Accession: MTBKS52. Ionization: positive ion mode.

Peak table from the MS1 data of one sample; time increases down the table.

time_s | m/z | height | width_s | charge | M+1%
296 | 384.172 | 1.2e1 | 3 | - | -
296 | 128.956 | 4.6e1 | 13 | - | -
297 | 114.978 | 1.4e1 | 8 | - | -
298 | 567.127 | 6.1e1 | 3 | - | -
298 | 496.104 | 4.1e1 | 3 | - | -
298 | 424.202 | 2.0e1 | 4 | - | -
299 | 182.189 | 6.2e1 | 4 | - | -
299 | 336.175 | 3.0e1 | 3 | - | -
300 | 158.004 | 3.8e1 | 4 | - | -
301 | 742.138 | 1.3e1 | 4 | - | -
301 | 569.773 | 7.4e1 | 3 | 2 | 47
301 | 510.197 | 6.4e1 | 4 | - | -
302 | 638.126 | 2.6e1 | 4 | - | -
302 | 102.015 | 1.3e1 | 10 | - | -
302 | 493.099 | 3.1e1 | 5 | - | -
303 | 111.022 | 4.4e1 | 48 | - | -
303 | 141.962 | 3.8e1 | 10 | - | -
303 | 701.111 | 2.5e1 | 3 | - | -
303 | 110.016 | 1.7e1 | 4 | - | -
303 | 111.985 | 1.4e1 | 2 | - | -
304 | 131.089 | 1.8e1 | 4 | - | -
304 | 154.991 | 1.2e1 | 5 | - | -
305 | 689.151 | 2.3e1 | 5 | - | -
305 | 169.974 | 1.5e1 | 6 | - | -
307 | 378.211 | 2.1e1 | 5 | - | -
307 | 158.002 | 3.3e1 | 6 | - | -
308 | 358.251 | 4.9e1 | 3 | - | -
308 | 789.162 | 1.2e1 | 4 | - | -
309 | 787.147 | 4.7e1 | 2 | - | -
309 | 102.018 | 1.8e1 | 3 | - | -
309 | 803.149 | 5.3e1 | 3 | - | -
310 | 100.513 | 1.2e1 | 7 | - | -
311 | 112.017 | 1.9e1 | 5 | - | -
311 | 111.984 | 2.8e1 | 7 | - | -
312 | 111.988 | 1.6e1 | 3 | - | -
312 | 539.199 | 1.2e1 | 2 | - | -
312 | 503.154 | 7.0e1 | 3 | - | -
312 | 520.152 | 2.6e1 | 3 | - | -
313 | 341.120 | 2.2e1 | 4 | - | -
313 | 112.961 | 1.4e1 | 5 | - | -
313 | 802.168 | 2.0e1 | 5 | - | -
313 | 327.113 | 1.5e1 | 3 | - | -
314 | 351.052 | 3.4e1 | 4 | - | -
314 | 778.216 | 3.6e1 | 3 | - | -
315 | 105.038 | 2.9e1 | 3 | - | -
315 | 842.069 | 1.3e1 | 4 | - | -
316 | 128.956 | 4.5e1 | 8 | - | -
316 | 177.052 | 1.9e1 | 7 | - | -
316 | 892.122 | 3.5e1 | 3 | - | -
316 | 130.013 | 1.9e1 | 12 | - | -
317 | 1351.198 | 3.5e1 | 3 | - | -
317 | 635.992 | 1.8e1 | 4 | - | -
318 | 1039.082 | 6.1e1 | 3 | - | -
318 | 522.212 | 5.5e1 | 6 | - | -
318 | 469.014 | 4.8e1 | 5 | - | -
318 | 1241.274 | 3.4e1 | 4 | - | -
318 | 588.032 | 6.0e1 | 4 | - | -
319 | 689.154 | 3.9e1 | 3 | - | -
319 | 509.097 | 2.6e1 | 4 | - | -
319 | 211.089 | 1.8e1 | 6 | - | -
319 | 948.110 | 1.1e1 | 4 | - | -
320 | 464.095 | 6.8e1 | 4 | - | -
320 | 821.143 | 3.0e1 | 3 | - | -
320 | 209.079 | 1.9e1 | 4 | - | -
320 | 351.052 | 5.4e1 | 3 | - | -
321 | 195.135 | 5.2e1 | 3 | - | -
321 | 416.235 | 6.0e1 | 4 | - | -
321 | 209.148 | 3.2e1 | 3 | - | -
321 | 266.052 | 2.4e1 | 2 | - | -
322 | 801.142 | 2.4e1 | 5 | - | -
323 | 520.197 | 5.2e1 | 7 | - | -
323 | 186.954 | 3.1e1 | 6 | - | -
323 | 837.729 | 1.7e1 | 4 | - | -
324 | 836.217 | 3.6e1 | 2 | - | -
324 | 837.186 | 2.4e1 | 5 | - | -
324 | 141.960 | 3.7e1 | 10 | - | -
324 | 145.933 | 1.2e1 | 9 | - | -
325 | 115.970 | 1.5e1 | 16 | - | -
325 | 113.968 | 6.0e1 | 40 | - | -
326 | 802.176 | 1.1e1 | 6 | - | -
326 | 775.142 | 4.7e1 | 4 | - | -
327 | 829.133 | 1.2e1 | 5 | - | -
327 | 169.977 | 2.0e1 | 5 | - | -
328 | 721.168 | 2.1e1 | 4 | - | -
328 | 419.124 | 1.7e1 | 3 | - | -
328 | 392.224 | 3.1e1 | 5 | - | -
328 | 112.018 | 1.9e1 | 25 | - | -
328 | 130.009 | 1.7e1 | 5 | - | -
329 | 742.144 | 1.9e1 | 4 | - | -
329 | 158.001 | 3.1e1 | 3 | - | -
330 | 834.177 | 3.4e1 | 3 | - | -
330 | 773.200 | 3.1e1 | 4 | - | -
330 | 829.147 | 2.0e1 | 5 | - | -
331 | 331.065 | 6.9e1 | 4 | - | -
331 | 771.136 | 3.8e1 | 7 | - | -
331 | 102.017 | 2.1e1 | 13 | - | -
332 | 671.144 | 5.6e1 | 3 | - | -
332 | 515.083 | 1.8e1 | 5 | - | -
332 | 130.017 | 1.3e1 | 4 | - | -
332 | 711.133 | 3.8e1 | 6 | 1 | 47
